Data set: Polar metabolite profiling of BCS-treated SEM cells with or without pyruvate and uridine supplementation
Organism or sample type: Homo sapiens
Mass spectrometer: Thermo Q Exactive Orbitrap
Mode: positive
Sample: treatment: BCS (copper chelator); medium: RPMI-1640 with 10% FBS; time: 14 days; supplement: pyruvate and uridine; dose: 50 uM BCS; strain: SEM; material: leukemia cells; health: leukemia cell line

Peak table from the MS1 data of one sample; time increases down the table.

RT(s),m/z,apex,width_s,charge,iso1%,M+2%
454,399.144,4.3e5,12,-,-,-
454,144.096,3.4e5,12,-,-,-
454,189.123,3.0e5,11,-,-,-
454,230.065,2.5e5,24,-,-,-
454,389.117,1.9e5,14,-,-,-
454,262.091,1.9e5,18,-,-,-
454,129.091,1.6e5,12,-,-,-
454,129.064,1.1e5,11,-,-,-
454,382.132,8.1e4,23,-,-,-
454,611.178,6.1e4,187,-,-,-
454,212.103,5.3e4,15,-,-,-
454,150.076,5.1e4,11,-,-,-
454,432.158,5.0e4,9,-,-,-
454,430.238,4.9e4,11,-,-,-
454,190.101,4.8e4,11,-,-,-
454,403.303,4.8e4,41,-,-,-
454,297.133,4.7e4,39,-,-,-
454,107.070,4.7e4,41,-,-,-
454,261.242,4.6e4,44,-,-,-
454,123.117,3.8e4,35,-,-,-
454,207.105,3.6e4,12,-,-,-
456,122.081,4.2e5,12,-,-,-
456,124.087,1.8e5,92,-,-,-
456,575.126,9.6e4,11,-,-,-
456,145.086,7.5e4,12,-,-,-
456,98.077,7.2e4,11,-,-,-
456,126.072,5.3e4,11,-,-,-
456,383.149,5.2e4,9,-,-,-
456,366.137,5.1e4,11,-,-,-
456,95.060,5.1e4,41,-,-,-
456,171.101,4.3e4,23,-,-,-
456,126.091,4.0e4,33,-,-,-
457,189.087,1.6e5,15,-,-,-
457,103.039,4.5e4,39,-,-,-
457,87.104,4.1e4,26,-,-,-
457,130.105,3.6e4,11,-,-,-
459,128.070,5.8e5,14,-,-,-
459,786.156,1.7e5,11,1,36,-
459,177.159,1.7e5,27,-,-,-
459,207.159,4.6e4,38,-,-,-
459,179.128,3.8e4,26,-,-,-
459,186.149,3.8e4,38,-,-,-
460,229.154,1.2e5,15,-,-,-
460,201.050,9.7e4,14,-,-,-
460,204.123,4.4e4,12,-,-,-
460,235.080,4.0e4,24,-,-,-
460,127.050,3.5e4,30,-,-,-
462,206.102,3.9e5,18,-,-,-
462,257.026,9.8e4,18,-,-,-
462,164.067,8.2e4,44,-,-,-
462,139.018,6.1e4,47,-,-,-
462,139.119,5.0e4,6,-,-,-
462,89.079,4.3e4,29,-,-,-
463,123.040,1.2e5,45,-,-,-
463,431.382,5.0e4,66,-,-,-
463,116.143,4.9e4,39,-,-,-
463,343.293,4.0e4,20,-,-,-
465,97.991,4.7e4,27,-,-,-
466,123.091,3.9e4,35,-,-,-
466,161.092,3.8e4,12,-,-,-
468,359.011,1.0e5,33,-,-,-
468,430.089,7.2e4,20,-,-,-
468,280.102,6.7e4,15,-,-,-
468,247.057,6.2e4,14,-,-,-
468,162.998,5.8e4,47,-,-,-
468,303.117,3.9e4,11,-,-,-
468,172.169,3.6e4,24,-,-,-
468,421.320,3.6e4,20,-,-,-
468,137.096,3.6e4,32,-,-,-
469,170.128,3.5e5,27,-,-,-
469,169.122,5.2e4,39,-,-,-
469,162.107,5.1e4,6,-,-,-
469,202.144,3.8e4,26,-,-,-
471,163.116,5.6e5,12,1,6,6
471,89.034,1.6e5,29,-,-,-
471,252.107,1.5e5,51,-,-,-
471,327.102,1.3e5,39,-,-,-
471,261.120,5.1e4,30,-,-,-
471,224.058,5.0e4,12,-,-,-
471,597.969,4.4e4,8,-,-,-
472,274.103,3.9e5,14,1,11,-
472,277.102,1.7e5,12,-,-,-
472,134.081,1.4e5,24,-,-,-
472,162.105,4.9e4,8,-,-,-
472,159.149,3.9e4,30,-,-,-
472,358.195,3.8e4,8,-,-,-
472,368.262,3.8e4,18,-,-,-
474,230.113,7.4e4,20,-,-,-
474,201.087,7.0e4,12,-,-,-
474,251.987,4.7e4,17,-,-,-
474,186.112,3.6e4,23,-,-,-
475,195.037,5.7e4,12,-,-,-
475,329.046,4.1e4,18,-,-,-
475,234.982,4.0e4,32,-,-,-
477,277.088,3.5e5,12,-,-,-
477,336.022,2.9e5,41,-,-,-
477,144.102,1.2e5,15,-,-,-
477,201.123,4.2e4,18,-,-,-
478,229.081,5.0e5,11,1,11,-
478,351.042,1.4e5,9,-,-,-
478,329.060,1.4e5,11,-,-,-
478,192.086,9.9e4,9,-,-,-
478,118.122,7.4e4,56,-,-,-
478,168.076,5.0e4,11,-,-,-
478,296.071,4.4e4,21,-,-,-
480,202.082,7.9e4,11,-,-,-
480,168.065,5.6e4,11,-,-,-
480,436.340,4.6e4,18,-,-,-
480,708.505,4.0e4,32,-,-,-
480,400.240,3.6e4,26,-,-,-
481,173.092,4.4e5,12,-,-,-
481,275.074,7.3e4,38,-,-,-
483,249.107,3.2e5,12,-,-,-
483,156.102,1.4e5,17,-,-,-
483,469.275,1.1e5,27,-,-,-
483,322.075,3.6e4,23,-,-,-
484,205.191,3.0e5,105,-,-,-
484,244.129,1.8e5,14,-,-,-
484,367.092,1.1e5,45,-,-,-
484,209.003,8.9e4,11,-,-,-
484,219.097,8.5e4,17,-,-,-
484,284.196,8.1e4,27,-,-,-
484,179.128,4.2e4,14,-,-,-
484,274.187,3.8e4,6,-,-,-
486,147.022,1.0e5,20,-,-,-
486,303.081,4.6e4,8,-,-,-
487,185.055,3.5e5,11,-,-,-
487,148.097,2.2e5,20,-,-,-
487,151.029,2.0e5,30,-,-,-
487,178.122,1.6e5,26,-,-,-
487,167.045,1.2e5,18,-,-,-
487,137.034,8.2e4,6,-,-,-
487,174.063,7.4e4,6,-,-,-
487,200.016,6.6e4,38,-,-,-
489,102.128,6.0e5,23,-,-,-
489,385.127,5.2e5,12,1,16,-
489,149.026,4.7e5,9,-,-,-
489,154.044,1.8e5,72,-,-,-
489,311.107,1.3e5,29,-,-,-
489,359.037,1.0e5,11,-,-,-
489,296.096,8.8e4,24,-,-,-
489,74.023,7.9e4,9,-,-,-
489,308.069,6.7e4,54,-,-,-
489,171.063,6.3e4,8,-,-,-
490,331.043,1.5e5,7,-,-,-
490,75.100,1.4e5,59,-,-,-
490,256.092,1.1e5,13,-,-,-
490,247.078,6.9e4,9,-,-,-
490,125.096,5.0e4,38,-,-,-
490,116.107,4.9e4,56,-,-,-
490,159.113,4.1e4,36,-,-,-
492,203.102,2.8e5,15,-,-,-
492,247.128,2.8e5,12,-,-,-
492,161.165,1.6e5,72,-,-,-
492,354.082,8.6e4,15,-,-,-
492,347.016,5.2e4,6,-,-,-
493,106.086,4.2e5,19,-,-,-
493,366.114,2.5e5,9,-,-,-
493,194.084,1.9e5,22,-,-,-
493,180.086,1.7e5,13,-,-,-
493,185.044,1.7e5,21,-,-,-
493,413.060,1.6e5,9,-,-,-
493,303.048,1.5e5,6,-,-,-
493,150.076,1.0e5,7,-,-,-
493,326.087,7.6e4,6,-,-,-
493,171.040,6.0e4,10,-,-,-
493,248.076,5.0e4,38,-,-,-
495,173.021,5.7e5,10,-,-,-
495,285.013,5.3e5,10,-,-,-
495,204.086,4.3e5,15,-,-,-
495,98.984,3.6e5,12,-,-,-
495,237.107,3.3e5,27,-,-,-
495,292.115,3.1e5,9,-,-,-
495,253.103,3.0e5,75,-,-,-
495,195.061,2.7e5,18,-,-,-
495,291.020,2.6e5,10,-,-,-
495,214.071,2.5e5,21,-,-,-
495,227.102,1.8e5,18,-,-,-
495,298.093,1.6e5,6,-,-,-
495,197.044,1.5e5,18,-,-,-
495,478.130,1.5e5,6,-,-,-
495,569.059,1.5e5,7,-,-,-
495,245.112,1.2e5,13,-,-,-
495,514.053,1.1e5,9,-,-,-
495,399.086,1.1e5,19,-,-,-
495,212.086,1.0e5,15,-,-,-
495,350.119,9.8e4,7,-,-,-
495,641.006,8.3e4,6,-,-,-
496,258.044,2.6e5,7,-,-,-
496,810.127,2.4e5,12,1,32,-
496,167.034,2.0e5,22,-,-,-
496,178.034,1.4e5,21,-,-,-
496,322.007,1.3e5,10,-,-,-
496,366.974,1.1e5,12,-,-,-
496,262.999,1.1e5,6,-,-,-
496,645.012,9.7e4,6,-,-,-
496,79.006,8.6e4,10,-,-,-
496,79.450,8.6e4,9,-,-,-
496,344.089,7.8e4,6,-,-,-
496,565.053,7.6e4,6,-,-,-
